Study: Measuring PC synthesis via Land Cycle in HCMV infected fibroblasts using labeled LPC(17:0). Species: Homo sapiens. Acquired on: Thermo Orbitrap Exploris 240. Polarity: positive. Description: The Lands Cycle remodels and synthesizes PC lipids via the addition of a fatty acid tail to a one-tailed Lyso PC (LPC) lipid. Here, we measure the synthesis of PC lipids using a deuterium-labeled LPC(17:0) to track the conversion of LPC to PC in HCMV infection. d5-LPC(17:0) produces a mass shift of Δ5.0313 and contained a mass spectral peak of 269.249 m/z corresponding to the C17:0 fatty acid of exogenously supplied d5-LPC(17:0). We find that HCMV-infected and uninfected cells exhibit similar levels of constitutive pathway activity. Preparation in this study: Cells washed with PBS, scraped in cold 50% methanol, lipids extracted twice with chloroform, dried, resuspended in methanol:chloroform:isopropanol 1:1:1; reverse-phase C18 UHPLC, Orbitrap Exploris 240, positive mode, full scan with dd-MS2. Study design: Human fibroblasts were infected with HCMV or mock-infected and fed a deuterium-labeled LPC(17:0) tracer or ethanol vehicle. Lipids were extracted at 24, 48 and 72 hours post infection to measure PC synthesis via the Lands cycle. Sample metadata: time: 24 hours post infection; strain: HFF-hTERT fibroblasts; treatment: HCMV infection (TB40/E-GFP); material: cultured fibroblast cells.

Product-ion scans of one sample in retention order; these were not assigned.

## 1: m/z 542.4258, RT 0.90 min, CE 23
202.066|100
390.960|62
113.038|61
536.511|57
269.004|57
183.983|56
89.891|53
82.068|51
170.190|50

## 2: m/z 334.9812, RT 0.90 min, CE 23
205.023|100
88.978|80
277.994|67
304.147|59
246.201|58
161.071|53
295.890|52
61.926|51
62.087|50

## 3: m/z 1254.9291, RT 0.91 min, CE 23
1140.486|100
262.709|98
807.826|96
284.842|93
433.730|92
280.274|86
377.848|78
283.334|73

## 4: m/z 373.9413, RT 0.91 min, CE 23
246.130|100
204.799|97
193.233|91
98.061|89
86.918|85
243.935|84
169.056|81

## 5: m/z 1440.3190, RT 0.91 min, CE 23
862.766|100
691.837|91
1089.652|85
156.127|83
255.234|81

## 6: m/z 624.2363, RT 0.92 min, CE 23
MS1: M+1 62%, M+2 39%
88.978|100
493.548|90
369.670|80
445.976|79
86.866|73

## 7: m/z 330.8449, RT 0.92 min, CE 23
133.985|100
228.229|94
126.013|93

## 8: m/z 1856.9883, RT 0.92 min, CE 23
1336.643|100
1850.345|91
418.967|87
1391.312|81
492.333|75
1805.729|73
855.406|72
273.342|72
178.343|71
323.439|71
1812.939|70

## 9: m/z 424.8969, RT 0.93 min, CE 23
82.053|100
116.961|89

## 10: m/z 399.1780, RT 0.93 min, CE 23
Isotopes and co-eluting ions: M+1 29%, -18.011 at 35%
399.178|100
131.026|3
151.822|3
134.171|3
167.968|2
231.179|2
129.171|2

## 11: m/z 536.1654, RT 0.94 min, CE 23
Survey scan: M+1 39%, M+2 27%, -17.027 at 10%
299.061|100
415.038|34
281.050|27
503.106|23
530.208|20
137.124|19
156.950|18
448.659|17
102.087|17
178.804|16
181.161|16
94.988|14

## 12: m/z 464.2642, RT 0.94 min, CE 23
331.849|100
65.050|94
83.893|90
87.954|85
101.929|85
90.989|82

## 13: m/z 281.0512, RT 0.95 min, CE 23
281.051|100
222.473|66
144.689|62
114.997|59
91.419|59
110.866|59
109.190|59
64.657|57
117.765|57
218.717|56
72.699|56
93.491|53
82.555|53

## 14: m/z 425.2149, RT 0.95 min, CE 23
425.215|100
293.157|37
64.978|34
137.054|32

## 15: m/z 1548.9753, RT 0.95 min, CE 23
1475.380|100
626.207|94
204.572|86
548.304|84
350.487|82
665.920|82
532.927|82
205.154|80
186.618|79
495.043|77

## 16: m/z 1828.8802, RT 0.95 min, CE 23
1788.471|100
1134.814|98
1293.197|86
804.913|86
779.527|81
1386.863|77
450.690|77
642.052|73
186.618|73
210.980|71
180.470|69
328.913|67

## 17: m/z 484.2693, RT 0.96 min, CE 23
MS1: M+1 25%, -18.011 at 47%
484.276|100
138.141|42
88.978|40
330.155|39

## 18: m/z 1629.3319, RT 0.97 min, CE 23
202.089|100
1527.733|67
768.649|64
487.121|60
225.327|57
531.969|55
223.620|52
489.079|49

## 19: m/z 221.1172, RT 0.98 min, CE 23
221.117|100
90.977|31
102.967|6
204.182|6
193.121|6
167.868|5
166.015|5

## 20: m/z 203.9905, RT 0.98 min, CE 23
203.991|100
88.978|22
100.008|16
154.886|15
139.995|14

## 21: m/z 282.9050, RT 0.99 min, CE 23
107.089|100
180.208|100
139.116|99
232.021|94
88.973|90

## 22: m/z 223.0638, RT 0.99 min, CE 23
223.064|100
104.954|12

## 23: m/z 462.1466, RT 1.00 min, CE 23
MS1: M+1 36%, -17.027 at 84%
167.960|100
249.134|97
142.889|92
92.055|92
247.954|88
107.996|87

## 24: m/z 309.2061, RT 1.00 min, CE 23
260.159|100
163.872|99
258.263|93
64.977|93
60.008|91
50.046|87
73.875|86
180.049|83
116.963|80

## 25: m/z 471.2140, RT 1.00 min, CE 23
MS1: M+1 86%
471.214|100
265.739|19
424.253|17
192.919|17
153.015|16
370.248|16
261.104|16
60.980|15
351.367|14
378.189|14

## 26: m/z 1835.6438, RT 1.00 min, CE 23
234.679|100
616.980|94
1813.203|89
1466.821|87
428.894|84
404.602|78
220.945|75
216.043|74
278.398|73
397.638|70
319.289|65

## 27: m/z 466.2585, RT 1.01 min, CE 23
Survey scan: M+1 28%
428.678|100
85.957|99
197.227|94
79.042|83

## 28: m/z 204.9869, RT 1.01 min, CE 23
204.987|100
88.978|13
133.078|10
47.039|10
83.888|9
150.109|9

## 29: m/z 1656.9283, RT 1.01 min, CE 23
958.007|100
584.667|98
890.558|96
179.465|91
1401.799|91
563.338|88
245.747|80
191.772|80

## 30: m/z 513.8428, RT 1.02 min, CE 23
103.984|100
281.057|88
77.855|87
96.871|85

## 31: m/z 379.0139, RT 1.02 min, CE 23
84.228|100
203.754|98
132.570|98
58.614|97
233.791|92
206.396|87
270.414|87
58.414|86
89.218|85
147.986|82
85.319|78
219.463|78
56.850|73

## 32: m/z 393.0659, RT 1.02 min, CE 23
202.066|100
319.211|64
62.930|63
285.164|58
250.216|56

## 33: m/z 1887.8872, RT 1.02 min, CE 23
1423.246|100
931.052|72
205.301|67
279.286|66
316.626|63
238.577|63
246.006|59

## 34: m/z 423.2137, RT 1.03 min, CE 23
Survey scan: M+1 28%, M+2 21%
423.214|100
157.800|7
376.353|7
67.074|7

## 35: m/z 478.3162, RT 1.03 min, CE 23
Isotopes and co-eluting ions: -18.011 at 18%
202.066|100
201.068|65
203.928|59
225.133|59

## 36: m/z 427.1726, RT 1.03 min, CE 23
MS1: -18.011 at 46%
427.173|100
202.088|21
322.002|18
344.326|17
136.928|17
119.107|16

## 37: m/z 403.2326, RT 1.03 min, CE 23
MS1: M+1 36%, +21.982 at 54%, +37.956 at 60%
392.418|100
205.024|98
374.315|77
133.838|72

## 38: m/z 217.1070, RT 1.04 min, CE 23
217.106|100
155.070|27

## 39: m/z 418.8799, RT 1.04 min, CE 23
220.723|100
93.305|90
53.529|90
57.356|87
119.477|85
129.505|85
79.775|81
331.207|80
186.316|79
101.991|78
66.309|75

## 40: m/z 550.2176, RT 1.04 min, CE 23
58.971|100
108.045|98
377.122|98
237.749|96
228.936|93
379.983|84
103.078|84
64.088|81
